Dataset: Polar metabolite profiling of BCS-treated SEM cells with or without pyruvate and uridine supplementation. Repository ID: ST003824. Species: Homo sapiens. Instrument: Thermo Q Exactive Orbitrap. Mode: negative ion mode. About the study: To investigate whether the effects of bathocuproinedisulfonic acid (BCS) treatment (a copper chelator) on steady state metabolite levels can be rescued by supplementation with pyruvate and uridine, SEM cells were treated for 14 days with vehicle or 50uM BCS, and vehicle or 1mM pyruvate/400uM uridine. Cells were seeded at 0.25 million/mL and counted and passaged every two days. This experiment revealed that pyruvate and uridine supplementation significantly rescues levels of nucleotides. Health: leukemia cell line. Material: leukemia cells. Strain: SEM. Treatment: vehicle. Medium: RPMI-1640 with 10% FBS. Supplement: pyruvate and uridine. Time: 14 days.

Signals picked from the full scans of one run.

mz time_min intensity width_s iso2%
357.068 8.23 3.3e5 9 -
299.062 8.23 2.5e5 9 -
271.067 8.23 2.4e5 6 -
383.064 8.23 2.2e5 6 -
202.036 8.23 2.1e5 36 -
313.023 8.23 2.1e5 6 -
227.015 8.23 1.6e5 18 -
354.068 8.23 1.4e5 10 -
161.036 8.23 1.0e5 36 -
326.073 8.25 8.2e4 7 -
381.988 8.25 6.2e4 12 -
117.019 8.26 1.3e6 77 -
71.014 8.26 7.6e5 9 -
177.040 8.26 6.5e5 13 -
226.984 8.26 2.1e5 6 -
349.058 8.26 1.3e5 12 -
589.032 8.26 1.1e5 6 -
534.022 8.26 1.0e5 9 -
333.019 8.26 1.0e5 4 -
476.027 8.26 7.3e4 7 -
235.046 8.26 6.1e4 4 -
303.002 8.26 6.1e4 6 -
229.958 8.28 1.5e5 8 -
364.060 8.28 6.3e4 16 -
115.003 8.28 1.3e6 4 -
352.070 8.28 3.7e5 7 -
567.049 8.28 3.2e5 4 -
241.012 8.28 2.1e5 19 -
230.067 8.28 1.9e5 19 -
133.014 8.28 1.3e5 23 -
351.073 8.28 1.2e5 7 -
86.025 8.28 1.2e5 13 -
243.009 8.28 1.0e5 9 -
664.986 8.28 9.8e4 7 -
325.095 8.28 9.2e4 6 -
315.057 8.28 8.7e4 7 -
638.998 8.28 7.9e4 7 -
291.008 8.28 7.5e4 15 -
262.074 8.28 7.5e4 6 -
345.067 8.28 6.1e4 7 -
